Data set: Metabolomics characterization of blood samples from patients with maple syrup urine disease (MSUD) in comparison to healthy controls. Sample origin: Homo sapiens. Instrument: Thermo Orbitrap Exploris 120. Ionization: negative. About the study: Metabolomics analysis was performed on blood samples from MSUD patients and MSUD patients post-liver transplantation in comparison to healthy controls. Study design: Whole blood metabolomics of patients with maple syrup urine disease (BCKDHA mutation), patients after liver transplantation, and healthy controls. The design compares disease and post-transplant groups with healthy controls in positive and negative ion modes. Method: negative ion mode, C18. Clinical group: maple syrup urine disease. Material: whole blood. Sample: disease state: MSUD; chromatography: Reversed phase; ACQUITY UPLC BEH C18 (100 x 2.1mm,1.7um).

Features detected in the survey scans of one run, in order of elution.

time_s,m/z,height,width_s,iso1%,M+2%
182,832.5112,7.0e5,8,-,-
182,815.6283,1.6e5,12,-,-
182,848.4854,1.4e5,7,-,-
182,832.5710,1.2e5,4,62,-
182,724.5000,6.7e4,4,-,-
182,133.0268,6.3e4,9,-,-
182,929.4702,6.1e4,7,-,-
182,341.1962,8.9e4,25,-,-
182,680.5114,7.3e4,3,-,-
182,823.6167,6.9e4,13,-,-
182,850.5237,4.5e4,4,-,-
182,187.0612,4.5e4,8,-,-
182,479.3202,2.9e5,4,38,-
182,935.7282,4.7e4,18,-,-
183,741.5249,1.1e5,2,-,-
183,507.3711,9.8e4,8,-,-
183,171.1391,7.2e4,8,-,-
183,283.2537,6.7e4,3,-,-
183,239.0674,5.1e4,7,-,-
183,477.3440,4.5e4,2,-,-
183,752.5500,6.5e5,13,-,-
183,870.6784,2.5e5,13,-,-
183,397.3324,1.5e5,4,-,-
183,327.1803,1.0e5,25,-,-
183,417.2108,7.8e4,42,-,-
183,625.5050,6.0e4,11,-,-
183,746.5617,5.5e4,2,-,-
183,477.3586,4.9e4,3,-,-
183,199.1339,4.6e4,3,-,-
183,241.1810,4.2e4,2,-,-
183,158.9391,7.0e5,2,-,-
183,855.6590,1.1e5,11,60,-
183,781.5222,6.4e4,16,-,-
183,756.5180,6.2e4,9,-,-
184,831.5582,5.1e4,5,-,-
184,127.0013,6.4e5,3,-,-
184,398.3358,4.6e4,5,-,-
184,134.8947,7.4e5,6,-,-
184,506.3783,4.3e5,49,-,-
184,90.7312,3.6e5,2,-,-
184,299.1491,4.7e4,11,-,-
184,777.5921,3.0e5,43,-,-
184,764.5444,1.7e5,6,51,-
184,924.5944,5.9e4,7,-,-
184,235.9792,4.3e4,4,-,-
184,485.2729,4.2e4,3,-,-
184,749.5719,4.0e4,2,-,-
185,463.3282,6.2e5,70,29,-
185,83.5058,8.9e4,13,-,-
185,753.5644,7.9e4,10,-,-
185,762.5084,6.8e4,3,-,-
185,255.2242,6.4e4,24,-,-
185,201.0421,4.4e4,3,-,-
185,83.3943,2.1e5,13,-,-
185,537.3608,7.0e4,8,-,-
185,730.5033,5.6e4,5,-,-
185,777.5460,5.6e4,2,-,-
185,758.5790,4.7e4,8,-,-
185,678.5396,2.3e5,11,-,-
185,753.5526,1.2e5,7,-,-
185,619.4616,1.0e5,19,-,-
185,577.4147,7.4e4,21,-,-
185,277.1809,5.2e4,29,-,-
185,185.0819,4.5e4,6,-,-
186,780.5186,1.2e5,12,-,-
186,507.3814,7.1e4,26,-,-
186,143.9914,5.1e4,9,-,-
186,130.0874,5.1e4,6,-,-
186,283.2746,4.9e4,3,-,-
186,90.8427,4.6e5,2,-,-
186,337.3114,4.1e5,4,24,-
186,892.6809,1.4e5,31,-,-
186,623.5733,9.2e4,15,-,-
186,799.5324,7.7e4,8,-,-
186,425.3637,5.0e4,8,-,-
186,679.5427,5.7e4,5,-,-
186,543.4420,4.7e4,9,-,-
186,432.0211,4.2e4,2,-,-
186,746.5607,4.1e4,3,-,-
186,826.5245,8.9e4,6,68,-
186,134.0108,4.2e4,6,-,-
187,677.5363,4.6e5,11,-,-
187,663.5207,1.1e5,9,-,-
187,488.3795,7.1e4,7,-,-
187,831.6577,5.8e4,6,-,-
187,778.5036,5.2e4,5,-,-
187,776.5996,5.0e4,12,-,-
187,817.6200,4.7e4,6,-,-
187,93.7333,4.2e4,5,-,-
187,699.5203,4.1e4,3,-,-
187,861.5497,5.1e5,8,57,-
187,824.5448,3.8e5,6,45,-
187,869.6753,3.8e5,19,-,-
187,789.6128,3.8e5,14,52,-
187,101.9337,3.7e5,12,-,-
187,363.3268,2.0e5,4,-,-
187,461.3638,1.9e5,6,-,-
187,798.5290,1.6e5,8,-,-
187,754.5028,1.1e5,10,-,-
187,89.2854,9.6e4,8,-,-
187,535.3606,8.5e4,12,-,-
187,301.2385,6.2e4,9,-,-
187,465.3244,5.1e4,4,-,-
187,570.3829,5.0e4,8,-,-
187,239.0674,4.8e4,14,-,-
187,90.8427,5.7e5,6,-,-
187,89.1739,2.4e5,8,-,-
187,769.5588,2.1e5,6,-,-
187,90.9542,1.2e5,7,-,-
187,794.5314,1.1e5,6,35,-
187,490.3792,9.5e4,7,-,-
187,780.5900,8.7e4,15,-,-
187,165.0193,8.1e4,17,-,-
187,68.9957,6.2e4,16,-,-
187,450.3158,4.9e4,6,-,-
187,765.5639,4.8e4,6,-,-
188,852.5392,7.1e4,5,-,-
188,893.6817,7.0e4,16,-,-
188,152.9863,5.7e4,26,-,-
188,199.1704,4.9e4,24,-,-
188,688.4924,3.7e5,9,41,-
188,850.5970,1.3e5,9,-,-
188,204.1459,7.3e4,8,-,-
188,462.3671,5.7e4,5,-,-
188,122.0234,4.8e4,8,-,-
188,850.5232,4.3e4,3,-,-
188,93.0206,3.1e5,132,-,-
188,768.5549,3.1e5,11,-,-
188,620.4640,5.4e4,10,-,-
188,144.0316,4.9e4,12,-,-
188,856.5130,1.5e5,5,-,-
188,817.6301,8.9e4,9,-,-
188,914.5527,8.3e4,11,-,-
188,249.9846,4.0e4,2,-,-
189,830.4980,6.4e5,4,54,-
189,884.5636,1.8e5,12,-,-
189,792.5308,1.6e5,8,-,-
189,652.5241,9.6e4,10,-,-
189,299.1491,6.1e4,8,-,-
189,201.0420,5.2e4,6,-,-
189,171.1391,4.1e4,12,-,-
189,493.3358,2.8e5,3,40,-
189,899.5828,2.3e5,10,34,-
189,810.5674,1.5e5,6,57,-
189,816.6157,1.2e5,5,-,-
189,889.5092,5.9e4,10,-,-
189,806.5890,4.7e4,9,-,-
189,900.5373,4.6e4,5,-,-
189,863.5562,8.4e4,6,-,-
189,227.0741,6.0e4,11,-,-
189,277.1809,5.8e4,19,-,-
189,770.5617,5.8e4,7,-,-
189,220.9601,5.6e4,1,-,-
189,127.0013,7.2e5,3,-,-
189,651.5209,2.2e5,11,-,-
189,536.3568,1.7e5,12,-,-
189,793.5345,9.9e4,11,-,-
189,475.3601,5.4e4,9,-,-
189,755.5062,5.4e4,8,-,-
189,673.4812,4.9e4,4,-,-
190,819.5503,5.6e5,11,54,17
190,824.5811,4.8e5,8,64,-
190,898.5791,4.3e5,10,-,-
190,790.5390,4.1e5,9,47,-
190,820.6416,3.0e5,44,42,17
190,843.6593,2.9e5,20,-,-
190,489.3755,2.5e5,10,-,-
190,888.5064,9.4e4,9,-,-
190,571.3793,8.0e4,9,-,-
190,690.4995,5.0e4,3,-,-
190,840.6112,4.9e4,6,-,-
190,870.5490,4.5e4,9,-,-
190,699.4786,4.2e4,2,-,-
190,121.0156,1.6e5,177,-,-
190,915.5559,5.9e4,8,-,-
190,559.4732,5.7e4,9,-,-
190,672.5576,1.5e5,8,-,-
190,851.5996,9.5e4,7,-,-
190,830.5548,6.2e4,9,-,-
191,781.5942,6.5e4,9,-,-
191,92.0128,4.2e4,4,-,-
191,241.1809,4.2e4,7,-,-
191,174.9547,4.1e4,8,-,-
191,133.0268,5.7e4,12,-,-
191,79.0176,4.6e4,2,-,-
191,127.0013,7.4e5,3,-,-
191,158.9391,6.4e5,3,-,-
191,775.5965,1.1e5,15,-,-
191,791.6178,6.2e4,10,-,-
191,283.2744,5.7e4,2,-,-
191,255.2413,5.3e4,2,-,-
191,658.5420,4.2e4,4,-,-
191,82.2808,2.7e5,8,-,-
191,82.3923,9.3e4,8,-,-
191,83.3942,8.8e4,2,-,-
191,855.6309,8.6e4,9,-,-
191,236.9770,6.7e4,20,-,-
191,220.9602,4.3e4,6,-,-
191,450.3154,4.3e4,6,-,-
192,802.5968,1.8e5,10,-,-
